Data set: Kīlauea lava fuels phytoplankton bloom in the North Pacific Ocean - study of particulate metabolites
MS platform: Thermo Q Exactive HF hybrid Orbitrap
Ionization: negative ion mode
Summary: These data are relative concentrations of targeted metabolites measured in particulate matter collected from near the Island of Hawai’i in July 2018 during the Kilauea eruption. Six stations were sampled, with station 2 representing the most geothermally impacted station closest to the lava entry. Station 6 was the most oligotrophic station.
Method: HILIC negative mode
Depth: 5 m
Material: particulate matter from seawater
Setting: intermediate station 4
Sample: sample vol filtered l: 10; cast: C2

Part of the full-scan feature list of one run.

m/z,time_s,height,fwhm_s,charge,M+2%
179.0205,583,9.2e4,14,-,-
333.9160,583,3.9e4,7,-,-
276.9322,584,2.0e5,30,-,-
60.9671,584,2.0e5,9,-,-
311.9127,584,1.3e5,26,-,-
61.0270,584,1.3e5,10,-,-
259.9212,584,1.1e5,19,-,-
130.9564,584,8.5e4,13,-,-
236.7996,584,7.0e4,16,-,-
275.9360,584,6.2e4,7,-,-
103.9979,584,6.1e4,34,-,-
202.0134,585,3.4e5,11,-,-
170.9963,585,3.3e5,46,-,-
314.9059,585,2.6e5,26,-,-
161.0449,585,1.4e5,15,-,-
204.0105,585,1.4e5,11,-,-
212.9283,585,1.4e5,19,-,-
229.0484,585,1.3e5,9,-,-
238.1281,585,1.1e5,32,-,-
165.0399,585,1.0e5,28,-,-
179.0345,585,6.0e4,10,-,-
173.9570,585,5.8e4,7,-,-
123.0302,585,5.6e4,5,-,-
181.0475,586,3.7e5,12,-,-
106.0400,586,3.1e5,4,-,-
329.9232,586,1.4e5,18,-,-
417.1806,586,1.0e5,19,-,-
111.0189,586,9.6e4,18,-,-
393.2788,586,9.0e4,10,-,-
215.0676,586,8.0e4,5,-,-
60.9792,586,7.8e4,15,-,-
167.0335,586,7.0e4,11,-,-
257.9252,587,1.6e5,29,-,-
289.9090,587,1.5e5,28,-,-
200.0927,587,8.7e4,15,-,-
147.0291,587,6.7e4,28,-,-
152.8713,587,6.2e4,32,-,-
292.0051,587,5.7e4,18,-,-
377.0865,588,5.4e4,19,-,-
152.8830,588,4.2e4,5,-,-
214.9369,589,3.7e5,23,-,-
138.8745,589,3.2e5,39,-,-
154.9933,589,1.1e5,9,-,-
415.9140,589,7.0e4,48,-,-
306.0134,589,6.1e4,12,-,-
335.9027,589,5.3e4,28,-,-
228.0701,589,4.4e4,25,-,-
136.8766,590,2.7e5,39,-,-
140.8716,590,1.2e5,25,-,-
260.9184,590,6.7e4,28,-,-
359.0756,590,6.3e4,13,-,-
77.9685,590,5.8e4,14,-,-
180.8395,590,3.2e4,7,-,-
188.0924,591,2.3e5,13,-,-
213.9406,591,6.0e4,19,-,-
337.8988,591,5.5e4,24,-,-
234.9288,591,5.4e4,33,-,-
82.9530,591,4.7e4,13,-,-
206.1630,591,3.8e4,7,-,-
60.9830,592,3.4e5,10,-,-
128.8997,592,1.9e5,18,-,-
180.0661,592,9.7e4,13,-,-
257.9393,592,8.3e4,19,-,-
227.7863,592,7.3e4,9,-,-
260.7872,592,5.4e4,9,-,-
216.8907,592,4.2e4,16,-,-
96.9210,592,2.7e5,44,-,-
204.8252,592,1.4e5,36,-,-
149.0448,592,1.3e5,9,-,-
290.9064,592,9.1e4,32,-,-
110.9335,592,7.1e4,34,-,-
286.8768,592,6.3e4,14,-,-
174.8604,592,6.2e4,51,-,-
359.9519,592,6.2e4,6,-,-
290.0070,592,5.7e4,19,-,-
132.8643,592,5.3e4,18,-,-
174.9542,592,4.6e4,28,-,-
459.1402,592,3.3e4,11,-,-
127.0755,593,2.3e5,11,-,-
336.8991,593,2.0e5,33,-,-
61.0170,593,1.2e5,15,-,-
180.8591,593,1.0e5,63,-,-
61.0273,593,1.0e5,11,-,-
371.8690,593,8.9e4,43,-,-
206.8223,593,7.7e4,20,-,-
346.8909,593,4.3e4,33,-,-
222.9700,593,3.9e4,13,-,-
287.9119,594,3.1e5,37,-,-
182.0930,594,7.1e4,10,-,-
176.8584,594,5.2e4,32,-,-
217.1079,595,1.8e5,9,-,-
107.0352,595,1.4e5,6,-,-
180.0443,595,8.9e4,12,-,-
145.0509,595,8.3e4,4,-,-
178.8583,595,8.0e4,51,-,-
288.8737,595,7.9e4,10,-,-
190.8164,595,6.2e4,33,-,-
250.1454,595,3.6e4,5,-,-
157.0360,596,2.2e5,11,-,-
61.1146,596,1.7e5,8,-,-
424.8571,596,6.8e4,38,-,-
110.8980,596,6.1e4,31,-,-
188.8188,596,4.0e4,29,-,-
152.9951,597,2.9e5,9,-,-
264.7813,597,6.5e4,17,-,-
249.0578,597,6.0e4,20,-,-
182.8611,597,5.7e4,14,-,-
182.8562,597,4.0e4,26,-,-
268.9019,598,1.8e5,47,-,-
108.9364,598,1.7e5,54,-,-
355.9583,598,7.9e4,18,-,-
444.8648,598,6.7e4,30,-,-
443.8670,598,2.9e4,26,-,-
169.0976,599,2.0e5,41,-,-
270.8989,599,1.0e5,36,-,-
149.0084,599,5.1e4,17,-,-
230.9146,600,2.1e5,18,-,-
372.8663,600,7.8e4,28,-,-
78.9579,600,7.6e4,50,-,-
177.8594,600,7.0e4,43,-,-
60.9741,600,5.8e4,13,-,-
68.9946,600,3.8e4,5,-,-
274.8812,600,3.5e4,7,-,-
218.8878,600,2.2e4,6,-,-
346.8798,601,1.3e5,30,-,-
430.8362,601,1.0e5,34,1,-
293.8916,601,9.9e4,26,-,-
154.9934,601,8.1e4,7,-,-
252.9420,601,6.2e4,36,-,-
196.0740,601,4.9e4,20,-,-
155.9462,601,4.7e4,10,-,-
250.0501,601,4.4e4,32,-,-
168.8355,601,3.5e4,7,-,-
116.8988,601,2.6e4,7,-,-
228.9174,602,2.8e5,20,-,-
442.8675,602,1.2e5,27,-,-
216.9340,602,1.1e5,21,-,-
269.1149,602,9.9e4,13,-,-
92.9588,602,8.4e4,48,-,-
215.9375,602,5.5e4,6,-,-
352.8589,602,5.1e4,30,-,-
229.0721,602,4.7e4,5,-,-
156.9903,602,3.3e4,8,-,-
129.0183,602,2.9e4,12,-,-
370.8694,603,3.1e5,42,-,-
234.9217,603,2.2e5,43,-,-
61.1145,603,1.6e5,6,-,-
194.8036,603,8.3e4,58,-,-
60.9671,603,6.1e4,10,-,-
152.0346,603,4.3e4,17,-,-
157.0502,603,4.1e4,10,-,-
61.0271,603,6.8e4,20,-,-
114.9007,603,6.2e4,34,-,-
173.0814,603,4.8e4,12,-,-
490.8032,603,3.5e4,21,-,-
163.0427,603,3.1e4,4,-,-
491.9957,603,3.0e4,6,-,-
97.9721,603,2.7e4,14,-,-
294.8888,604,6.7e4,35,-,-
197.9577,604,5.2e4,56,-,-
187.0971,605,3.1e5,8,-,-
88.0393,605,8.1e4,13,-,-
550.7702,605,3.8e4,15,-,-
393.2784,605,3.1e4,10,-,-
127.0504,606,2.9e5,20,-,-
60.8695,606,1.2e5,8,-,-
61.1145,606,1.2e5,7,-,-
79.9562,606,8.5e4,21,-,-
159.0768,607,6.0e4,13,-,-
508.8139,607,5.3e4,33,-,-
269.9011,607,4.0e4,13,-,-
210.9377,607,3.5e4,9,-,-
311.9023,608,8.9e4,44,-,-
262.7844,608,8.3e4,16,-,-
156.0009,608,5.5e4,17,-,-
204.0300,608,4.7e4,14,-,-
136.9905,608,4.3e4,15,-,-
260.7874,608,4.3e4,23,-,-
135.0290,608,3.1e4,5,-,-
426.8539,608,2.8e4,11,-,-
135.8832,609,7.0e4,38,-,-
108.9009,609,6.9e4,70,-,-
214.9451,609,6.7e4,12,-,-
196.8013,609,6.1e4,19,-,-
347.1384,609,4.6e4,16,-,-
227.7867,609,4.2e4,10,-,-
119.0340,609,2.5e4,4,-,-
212.9478,610,1.4e5,11,-,-
312.8995,610,4.8e4,35,-,-
346.8712,611,8.5e4,4,-,-
348.8771,611,7.2e4,8,-,-
166.0502,611,3.7e4,7,-,-
60.9831,612,1.8e5,11,-,-
202.8281,612,8.8e4,41,-,-
285.0460,612,5.2e4,19,-,-
270.1118,612,4.2e4,9,-,-
316.7231,612,3.8e4,8,-,-
128.8995,613,2.9e5,51,-,-
137.9397,613,7.3e4,49,-,-
247.0407,613,5.6e4,24,-,-
192.8057,613,5.6e4,35,-,-
179.8598,613,4.5e4,19,-,-
377.0861,613,2.7e4,13,-,-
137.0236,613,2.5e4,10,-,-
182.0818,614,3.7e5,10,-,-
167.0581,614,2.3e5,11,1,-
338.0060,614,2.0e5,10,1,76
280.0597,614,1.2e5,9,-,-
258.0988,614,6.0e4,12,-,-
302.0291,614,5.0e4,10,-,-
342.0003,614,4.7e4,7,-,-
413.9170,614,4.5e4,22,-,-
145.0610,614,4.2e4,10,-,-
123.0442,614,3.0e4,9,-,-
359.9520,614,2.8e4,28,-,-
120.0445,614,2.6e4,8,-,-
259.9363,614,2.5e4,8,-,-
226.0721,615,2.9e5,10,1,-
168.0660,615,1.6e5,9,-,-
60.9570,615,4.7e4,10,-,-
282.0568,615,4.6e4,8,-,-
267.1717,615,4.2e4,11,-,-
239.1404,615,3.9e4,15,-,-
179.0345,615,3.5e4,8,-,-
168.0493,615,2.5e4,10,-,-
92.0494,616,2.6e4,18,-,-
311.1711,616,2.4e4,7,-,-
151.0586,617,1.4e5,9,-,-
185.0689,617,8.3e4,9,-,-
245.0435,618,1.3e5,25,-,-
215.0923,618,3.4e4,23,-,-
209.0666,618,2.7e4,24,-,-
168.0330,618,1.2e5,10,-,-
106.9798,618,6.3e4,10,-,-
215.0561,618,3.7e4,11,-,-
109.0397,618,3.2e4,12,-,-
173.0925,619,4.3e4,8,-,-
61.0361,619,2.8e4,15,-,-
174.0766,619,1.8e4,10,-,-
60.9832,620,1.2e5,18,-,-
275.9358,620,2.6e4,31,-,-
87.9715,621,8.2e4,18,-,-
60.9668,621,3.6e4,16,-,-
152.0015,621,2.8e4,22,-,-
550.7700,621,2.8e4,15,-,-
98.9729,621,2.7e4,22,-,-
250.1454,621,2.7e4,34,-,-
61.0012,622,1.1e5,5,-,-
412.8256,622,4.8e4,30,-,-
328.1691,622,2.9e4,23,-,-
172.8298,622,1.9e4,14,-,-
154.8978,623,4.1e4,30,-,-
347.8787,623,2.7e4,17,-,-
253.0934,623,2.6e4,7,-,-
216.0988,624,4.3e4,18,-,-
111.9258,624,4.0e4,27,-,-
431.8358,624,3.0e4,17,-,-
235.9213,624,2.6e4,8,-,-
149.0083,624,2.5e4,13,-,-
116.8987,624,2.2e4,10,-,-
136.9315,624,1.8e4,7,-,-
198.0438,625,2.7e4,11,-,-
269.9013,625,1.9e4,14,-,-
177.0399,626,4.9e4,12,-,-
179.0556,626,4.0e4,10,-,-
97.9721,626,2.7e4,27,-,-
187.0971,626,1.9e4,14,-,-
181.0713,627,1.9e5,21,-,-
143.0453,627,1.4e5,9,-,-
60.9673,627,2.6e4,6,-,-
168.0494,627,2.3e4,12,-,-
312.7293,628,2.2e4,9,-,-
277.9318,628,1.5e4,6,-,-
81.0447,629,6.0e4,11,-,-
159.0657,629,2.6e4,10,-,-
251.0777,629,2.3e4,11,-,-
265.1484,629,1.7e4,6,-,-
155.0107,630,1.4e5,10,-,-
84.9895,630,2.6e4,29,-,-
393.2786,630,1.9e4,26,-,-
383.1150,631,3.8e4,10,-,-
105.0182,631,3.6e4,12,-,-
250.9318,632,3.6e4,9,-,-
199.0373,632,3.2e4,10,-,-
187.0608,633,1.7e5,10,1,-
323.1021,633,7.8e4,10,-,-
140.0014,633,7.1e4,10,-,-
99.0077,633,5.7e4,12,-,-
193.0978,633,3.0e4,9,-,-
149.0447,633,2.9e4,12,-,-
325.0991,633,2.7e4,8,-,-
160.0396,633,2.1e4,10,-,-
254.9388,633,2.1e4,18,-,-
246.1096,633,1.6e4,12,-,-
130.8607,633,1.5e4,15,-,-
199.8048,633,1.4e4,6,-,-
204.0299,634,6.3e4,10,-,-
269.1149,634,2.0e4,8,-,-
315.9056,634,1.6e4,9,-,-
129.0548,634,1.4e4,8,-,-
159.0658,634,1.6e4,15,-,-
175.0720,634,1.5e4,14,-,-
102.0550,634,1.3e4,8,-,-
626.1566,634,1.1e4,13,-,-
210.0900,635,4.4e4,8,-,-
214.0819,635,2.2e4,6,-,-
160.0973,635,1.8e4,8,-,-
174.0766,635,1.7e4,7,-,-
137.0235,635,1.5e4,15,-,-
605.5416,635,1.4e4,10,-,-
377.0866,637,2.1e4,14,-,-
178.0537,637,1.3e4,7,-,-
180.0523,638,2.3e4,10,-,-
286.8807,638,1.2e4,10,-,-
176.8429,638,9.8e3,8,-,-
160.0275,639,6.4e4,12,-,-
164.0381,639,3.1e4,11,-,-
211.0013,639,2.3e4,9,-,-
191.8162,639,1.6e4,8,-,-
337.8990,640,2.6e4,18,-,-
259.9364,640,2.0e4,22,-,-
154.8684,640,1.5e4,7,-,-
185.0103,640,1.4e4,8,-,-
266.9053,640,1.3e4,6,-,-
216.0294,640,9.6e3,6,-,-
62.9962,641,2.6e5,8,-,-
106.0400,641,2.4e5,5,-,-
132.0558,641,2.7e4,6,-,-
134.0351,641,2.6e4,5,-,-
171.0665,641,1.6e4,4,-,-
91.0291,641,1.2e4,7,-,-
424.9667,642,1.8e4,8,-,-
60.9672,642,1.2e4,6,-,-
152.9952,642,1.1e4,5,-,-
167.0128,643,3.0e5,18,-,-
245.1147,643,1.4e4,8,-,-
198.9540,644,2.9e5,43,-,-
217.0297,644,1.1e5,15,-,-
71.0127,644,8.1e4,11,-,-
203.0923,644,5.3e4,12,-,-
281.0884,644,4.3e4,8,-,-
221.1297,644,3.2e4,9,-,-
225.0171,644,2.2e4,7,-,-
169.0084,644,2.1e4,11,-,-
377.0866,644,1.0e4,7,-,-
115.0027,645,1.8e5,11,-,-
99.9247,645,1.4e5,28,-,-
407.0010,645,4.8e4,9,-,-
173.0815,645,2.8e4,14,-,-
283.1305,646,2.7e5,9,1,-
168.0177,646,1.4e5,9,-,-
265.1198,646,1.3e5,9,1,-
309.1098,646,3.0e4,8,-,-
100.9249,646,1.7e4,14,-,-
207.1137,646,1.5e4,7,-,-
329.0884,646,1.5e4,9,-,-
94.9939,646,1.3e4,7,-,-
267.1111,647,6.9e4,6,-,-
166.0127,647,3.7e4,9,-,-
326.4878,647,2.1e4,16,-,-
96.0193,647,1.4e4,6,-,-
74.9390,648,2.5e5,15,-,-
124.0143,648,9.3e4,8,-,-
174.0453,648,4.4e4,4,-,-
182.0315,648,2.2e4,7,-,-
404.5596,648,2.0e4,6,-,-
339.0643,648,1.7e4,5,-,-
236.1141,649,3.4e5,7,1,-
286.1068,649,2.8e5,7,1,32
353.9881,649,6.0e4,10,-,-
545.4910,649,1.7e4,9,-,-
97.0032,649,1.3e4,4,-,-
838.0078,650,2.3e5,10,-,-
836.0104,650,1.6e5,11,1,-
464.9868,650,8.4e4,13,-,-
835.3450,650,8.3e4,11,1,-
596.4971,650,5.9e4,5,-,-
588.6619,650,5.5e4,8,-,-
445.3225,650,5.0e4,9,-,-
784.0061,650,4.9e4,11,-,-
110.9158,650,4.8e4,12,-,-
304.9870,650,4.6e4,6,-,-
496.3289,650,4.3e4,10,-,-
410.9855,650,4.3e4,12,-,-
425.6576,650,3.4e4,8,-,-
839.5042,650,3.2e4,9,-,-
839.6707,650,3.1e4,8,-,-
176.9520,650,3.1e4,7,-,-
554.6579,650,2.9e4,11,-,-
466.9842,650,2.9e4,12,-,-
621.0007,650,2.6e4,11,-,-
594.4987,650,2.2e4,6,-,-
499.9907,650,2.2e4,9,-,-
729.0054,650,2.2e4,13,-,-
79.9562,650,2.0e4,8,-,-
224.0697,650,1.9e4,6,-,-
130.5031,650,1.6e4,19,-,-
197.9729,651,3.7e5,12,-,-
328.4848,651,1.9e5,11,-,-
837.3420,651,1.4e5,11,1,-
